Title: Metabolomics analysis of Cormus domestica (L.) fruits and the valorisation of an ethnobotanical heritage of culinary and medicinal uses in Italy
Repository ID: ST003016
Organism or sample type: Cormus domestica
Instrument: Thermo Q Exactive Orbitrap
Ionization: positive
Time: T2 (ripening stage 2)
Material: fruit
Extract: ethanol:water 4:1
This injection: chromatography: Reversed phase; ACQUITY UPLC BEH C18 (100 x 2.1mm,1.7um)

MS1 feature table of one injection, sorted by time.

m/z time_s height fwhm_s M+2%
247.227 587 1.7e6 2 -
453.791 587 1.6e6 3 -
431.778 587 1.2e6 3 -
107.070 587 1.1e6 3 -
475.804 587 1.9e6 2 -
495.344 587 1.2e6 3 -
478.282 588 3.2e6 2 -
500.295 588 3.1e6 2 -
522.308 588 2.5e6 2 -
456.269 588 2.4e6 3 -
497.818 588 1.9e6 3 -
519.831 588 1.8e6 2 -
541.844 588 1.3e6 3 -
544.321 588 1.9e6 2 -
566.335 588 1.3e6 2 -
293.209 589 2.0e6 4 -
439.339 589 1.4e6 3 -
199.169 589 9.2e6 3 -
111.117 589 5.5e6 3 -
304.248 589 4.9e6 3 -
287.222 589 2.6e6 3 -
467.349 589 1.1e6 3 -
313.235 590 3.1e6 5 -
273.206 590 4.6e6 3 -
471.347 590 4.2e6 3 -
149.023 590 2.4e6 9 -
393.261 590 1.5e6 4 -
279.232 591 6.1e6 3 -
315.156 591 2.5e6 3 -
162.992 591 1.1e6 6 -
319.224 591 8.2e6 3 -
357.261 591 3.4e6 2 -
335.219 591 1.3e6 3 -
525.355 591 4.8e6 2 5
331.188 591 1.2e6 2 -
134.996 592 7.6e6 55 -
320.256 592 2.8e6 2 -
311.126 592 3.1e6 3 -
269.209 592 2.2e6 2 -
401.287 592 2.2e6 2 -
312.253 592 3.6e6 2 -
375.214 592 1.6e6 3 -
481.365 592 1.4e6 2 -
395.277 593 2.1e6 4 -
183.102 593 1.8e6 3 -
445.313 593 1.3e6 2 -
140.952 593 8.4e6 187 -
551.319 593 5.7e6 4 -
419.240 593 4.3e6 2 -
719.434 593 1.6e6 2 -
226.159 593 1.3e6 3 -
84.960 593 9.9e6 55 -
441.188 593 6.9e6 2 4
595.345 593 5.9e6 3 7
462.306 593 5.3e6 2 -
448.290 593 4.4e6 2 -
493.202 593 3.3e6 2 -
253.119 593 1.8e6 2 -
476.322 593 1.3e6 2 -
246.112 593 1.1e6 2 -
329.159 594 7.6e6 2 -
463.266 594 6.5e6 3 -
302.305 594 4.7e6 3 -
590.390 594 2.3e6 4 -
420.259 594 1.5e6 2 -
487.185 594 1.5e6 2 -
434.275 594 1.3e6 2 -
464.285 594 1.2e6 2 -
763.460 594 3.7e6 2 -
634.416 594 2.4e6 3 -
495.345 594 1.5e6 4 -
324.287 594 1.2e6 3 -
639.371 594 5.6e6 3 9
507.293 594 5.2e6 5 -
384.310 594 2.6e6 2 -
377.209 594 2.5e6 2 -
368.279 594 2.3e6 2 -
502.337 594 1.7e6 3 -
339.253 594 1.6e6 3 -
227.128 595 8.4e6 3 -
683.397 595 4.7e6 3 9
121.065 595 2.6e6 4 -
165.091 595 1.2e6 3 -
727.424 595 3.3e6 3 12
678.442 595 1.8e6 3 -
546.363 595 1.8e6 5 -
375.206 595 1.5e6 2 -
286.310 595 8.7e6 3 -
397.219 595 3.0e6 3 -
351.250 595 2.5e6 3 -
421.235 595 2.2e6 2 -
771.450 595 2.1e6 3 -
494.332 595 1.3e6 2 -
471.347 596 5.6e6 3 -
428.337 596 3.9e6 2 -
371.327 596 3.8e6 3 -
393.309 596 3.1e6 2 -
271.154 596 2.2e6 2 -
335.255 596 2.0e6 3 -
722.468 596 1.9e6 3 -
414.321 596 1.6e6 2 -
766.494 596 1.3e6 3 -
353.266 596 4.5e6 2 -
419.232 596 2.6e6 2 -
441.246 596 2.5e6 2 -
291.193 596 2.2e6 2 -
438.768 596 1.5e6 2 -
416.755 596 1.4e6 2 -
467.232 596 1.2e6 2 -
815.476 596 1.2e6 2 -
162.991 596 1.2e6 7 -
472.363 596 4.9e6 2 -
465.261 596 3.5e6 2 -
458.347 596 2.8e6 2 -
511.258 596 2.1e6 2 -
320.256 596 1.4e6 3 -
460.781 596 1.4e6 2 -
112.320 596 1.2e6 2 -
474.342 597 1.5e6 2 -
313.274 597 1.1e6 3 -
509.287 597 4.0e6 2 -
516.389 597 2.9e6 2 -
502.373 597 2.2e6 2 -
322.271 597 1.7e6 2 -
255.143 597 6.3e6 2 -
553.313 597 5.7e6 2 -
555.284 597 1.8e6 2 -
93.055 597 1.4e6 163 -
123.327 597 1.1e6 2 -
560.415 597 3.2e6 2 -
511.339 597 1.9e6 3 -
546.399 597 1.9e6 2 -
277.156 598 9.0e6 3 -
597.339 598 6.9e6 3 13
344.316 598 5.8e6 3 -
518.369 598 1.8e6 3 -
590.425 598 1.2e6 2 -
269.167 598 1.1e6 1 -
299.169 598 1.0e7 3 -
641.365 598 5.8e6 3 13
324.253 598 2.6e6 2 -
604.441 598 2.1e6 3 -
402.357 598 2.0e6 3 -
311.152 598 1.2e6 2 -
321.182 598 9.7e6 2 -
685.392 598 4.7e6 3 16
107.049 598 3.2e6 3 -
195.102 598 1.9e6 2 -
313.193 598 1.7e6 2 -
74.490 598 1.5e6 3 -
333.165 598 1.5e6 2 -
73.827 598 1.4e6 3 -
648.468 598 1.4e6 3 -
251.164 598 1.2e6 3 -
343.195 599 8.2e6 2 -
74.379 599 4.5e6 3 -
74.377 599 3.5e6 3 -
79.271 599 2.6e6 3 -
79.269 599 2.2e6 3 -
73.828 599 1.9e6 3 -
291.180 599 1.6e6 2 -
737.406 599 1.5e6 3 -
74.489 599 1.3e6 3 -
365.208 599 6.7e6 3 -
729.418 599 3.5e6 3 17
79.075 599 3.4e6 12 -
781.432 599 1.5e6 3 -
421.216 599 1.2e6 3 -
355.178 599 1.1e6 2 -
779.515 599 6.2e6 3 12
387.221 599 4.9e6 2 -
409.234 599 3.3e6 3 -
84.162 599 1.4e6 3 -
425.378 599 1.3e6 2 -
84.161 599 1.2e6 3 -
889.548 600 5.0e6 2 13
445.278 600 4.3e6 3 -
467.291 600 3.5e6 2 -
423.265 600 3.5e6 2 -
483.381 600 3.0e6 2 -
823.541 600 2.9e6 2 -
773.444 600 2.3e6 3 -
293.208 600 2.2e6 3 -
464.813 600 1.9e6 2 -
442.800 600 1.9e6 2 -
431.248 600 1.7e6 3 -
446.237 600 1.6e6 3 -
486.827 600 1.4e6 2 -
78.720 600 1.3e6 3 -
443.228 600 1.2e6 3 -
694.473 600 1.2e6 2 -
840.567 600 9.5e6 2 16
360.362 600 7.6e6 3 -
429.301 600 7.0e6 2 -
497.817 600 6.7e6 2 -
451.314 600 5.9e6 2 -
407.287 600 4.7e6 2 -
473.326 600 3.9e6 2 -
884.593 600 3.5e6 2 -
455.352 600 2.5e6 3 -
519.830 600 2.2e6 3 -
489.304 600 2.1e6 2 -
424.224 600 1.7e6 3 -
495.842 600 1.7e6 2 -
933.575 600 1.5e6 2 -
928.619 600 1.3e6 2 -
867.567 600 1.2e6 2 -
500.295 600 7.5e6 2 -
522.308 600 3.6e6 2 -
468.250 600 1.8e6 3 -
544.321 600 1.4e6 2 -
437.341 600 1.2e6 4 -
298.274 600 1.2e6 2 -
280.263 600 1.2e6 3 -
817.471 600 1.1e6 3 -
405.261 601 5.9e6 2 -
320.256 601 4.3e6 2 -
467.349 601 1.7e6 3 -
373.162 601 1.4e6 3 -
322.271 601 2.5e6 2 -
249.182 601 1.7e6 2 -
481.365 601 1.6e6 2 -
319.224 602 3.9e6 3 -
203.049 602 1.6e6 4 -
439.318 602 1.2e6 5 -
297.242 602 2.1e6 4 -
473.362 602 1.8e6 3 -
283.224 602 1.9e6 4 -
141.958 602 1.7e6 10 -
228.232 603 3.2e6 2 -
337.235 603 1.1e6 5 -
250.214 603 2.2e6 2 -
274.214 604 2.0e6 7 -
391.318 605 4.5e6 3 -
353.266 605 3.5e6 3 -
493.328 605 2.3e6 3 -
307.224 605 2.0e6 3 -
104.107 605 1.1e6 3 -
262.214 606 2.0e6 2 -
240.232 606 1.9e6 2 -
469.365 606 1.7e6 2 -
227.125 606 1.3e6 62 -
465.333 606 1.2e6 2 -
411.362 606 1.1e6 2 -
483.380 606 1.0e7 3 6
149.023 606 1.9e6 4 -
473.362 607 1.0e7 2 6
419.313 607 2.3e6 3 -
145.049 607 5.0e6 4 -
203.049 607 1.8e6 5 -
311.294 607 3.9e6 3 -
425.377 607 1.7e6 3 -
321.240 608 6.9e6 3 -
313.273 608 2.7e6 3 -
299.258 608 1.7e6 3 -
293.209 608 2.0e6 2 -
675.470 609 3.7e6 2 10
228.232 609 3.0e6 2 -
250.214 609 2.4e6 2 -
391.245 609 1.9e6 2 -
149.023 609 1.7e6 13 -
141.958 609 1.4e6 1 -
479.349 609 1.2e6 3 -
389.302 609 1.4e6 6 -
283.224 609 1.3e6 3 -
331.224 610 6.2e6 3 -
309.242 610 2.4e6 3 -
305.211 610 1.9e6 2 -
473.362 610 5.7e6 2 6
437.341 610 4.9e6 3 -
409.346 610 2.7e6 3 -
701.371 610 1.9e6 2 -
365.193 610 1.7e6 2 -
207.174 610 1.6e6 3 -
589.341 610 1.3e6 3 -
145.049 610 4.7e6 3 -
312.362 610 3.9e6 3 -
335.292 610 1.5e6 3 -
140.068 611 1.7e6 16 -
427.245 612 1.4e6 2 -
477.334 612 7.2e6 2 5
323.255 612 6.2e6 3 -
333.240 612 4.2e6 3 -
283.263 612 2.6e6 3 -
293.247 612 1.5e6 4 -
467.349 612 1.5e6 3 -
141.958 612 1.5e6 4 -
312.184 613 3.4e6 2 -
477.439 613 2.6e6 2 -
483.381 613 1.7e6 4 -
145.049 613 5.1e6 11 -
307.261 613 1.8e6 3 -
395.313 614 1.4e6 2 -
589.341 614 1.2e6 2 -
473.362 614 7.5e6 2 -
371.162 614 1.5e6 11 -
316.204 615 3.3e6 4 -
407.313 615 3.2e6 5 -
261.221 615 2.5e6 4 -
323.306 615 1.8e6 3 -
104.107 615 2.7e6 2 -
520.339 615 1.9e6 2 -
240.232 615 1.8e6 2 -
362.200 615 1.6e6 4 -
542.321 615 1.2e6 2 -
659.475 615 4.1e6 2 10
337.235 615 2.0e6 3 -
262.214 615 1.6e6 2 -
637.493 615 1.4e6 2 -
363.287 616 7.2e6 3 -
297.240 616 3.8e6 5 -
384.193 616 2.4e6 2 -
355.320 616 1.1e6 3 -
341.305 616 1.1e6 3 -
478.293 616 1.6e6 2 -
430.389 616 1.3e6 3 -
437.341 616 3.9e6 4 -
293.209 616 2.4e6 2 -
365.266 617 9.1e6 3 -
455.352 617 9.0e6 2 4
247.169 617 3.7e6 2 -
207.174 617 3.2e6 3 -
514.425 617 2.4e6 3 -
931.678 617 2.2e6 2 28
500.409 617 1.6e6 3 -
754.574 617 1.6e6 3 -
203.179 617 1.4e6 3 -
189.164 617 1.2e6 3 -
493.308 617 1.6e6 3 -
341.266 617 7.6e6 3 -
403.318 617 4.9e6 2 -
381.336 617 1.3e6 2 -
385.292 618 1.0e7 3 -
424.363 618 2.8e6 5 -
380.337 618 2.3e6 3 -
257.190 618 1.4e6 3 -
467.349 618 2.5e6 3 -
473.344 619 7.0e6 4 -
517.371 619 4.4e6 5 -
605.423 619 2.2e6 5 -
600.468 619 1.4e6 5 -
561.397 619 3.1e6 5 -
512.415 619 3.1e6 4 -
468.389 619 3.0e6 5 -
483.380 619 2.9e6 2 -
406.187 619 1.3e6 2 -
649.449 619 1.3e6 4 -
417.297 619 1.2e6 2 -
507.488 620 7.8e6 2 -
237.221 620 5.2e6 2 -
344.217 620 4.9e6 2 -
292.203 620 4.6e6 3 -
299.305 620 4.6e6 2 -
362.166 620 3.6e6 2 59
354.172 620 1.8e6 2 -
219.210 620 1.8e6 2 -
556.441 620 1.6e6 5 -
366.162 620 1.5e6 2 -
322.223 620 1.5e6 2 -
285.290 620 1.4e6 3 -
354.249 620 1.3e6 2 -
456.293 620 1.1e6 3 -
542.321 621 7.6e6 2 -
279.647 621 3.3e6 2 -
478.292 622 2.0e6 2 -
302.245 622 1.8e6 2 -
329.245 622 1.7e6 3 -
313.177 622 2.7e6 2 -
277.214 622 1.6e6 2 -
179.070 622 1.2e6 3 -
325.235 622 2.0e6 2 16
149.023 622 1.4e6 2 -
326.200 622 1.2e6 2 -
145.049 623 4.5e6 2 -
367.282 623 8.1e6 4 -
425.287 623 6.0e6 2 -
253.214 623 3.7e6 2 -
493.328 624 3.1e6 2 -
374.303 624 2.6e6 2 -
203.049 624 2.0e6 5 -
439.303 624 1.9e6 2 -
141.958 624 1.5e6 11 -
376.318 624 1.3e6 2 -
275.258 625 2.8e6 2 -
439.266 625 2.8e6 2 -
629.402 625 2.4e6 2 -
465.282 625 1.8e6 4 -
377.302 625 1.5e6 2 -
145.049 625 4.6e6 2 -
295.263 625 1.7e6 6 -
341.266 625 1.1e7 2 -
385.292 626 8.1e6 2 -
429.318 626 5.9e6 2 -
512.415 626 1.4e6 2 -
468.389 626 1.3e6 2 -
424.363 626 1.2e6 3 -
380.337 626 1.2e6 2 -
473.344 626 3.7e6 2 -
517.370 626 2.2e6 2 -
561.396 626 1.4e6 2 -
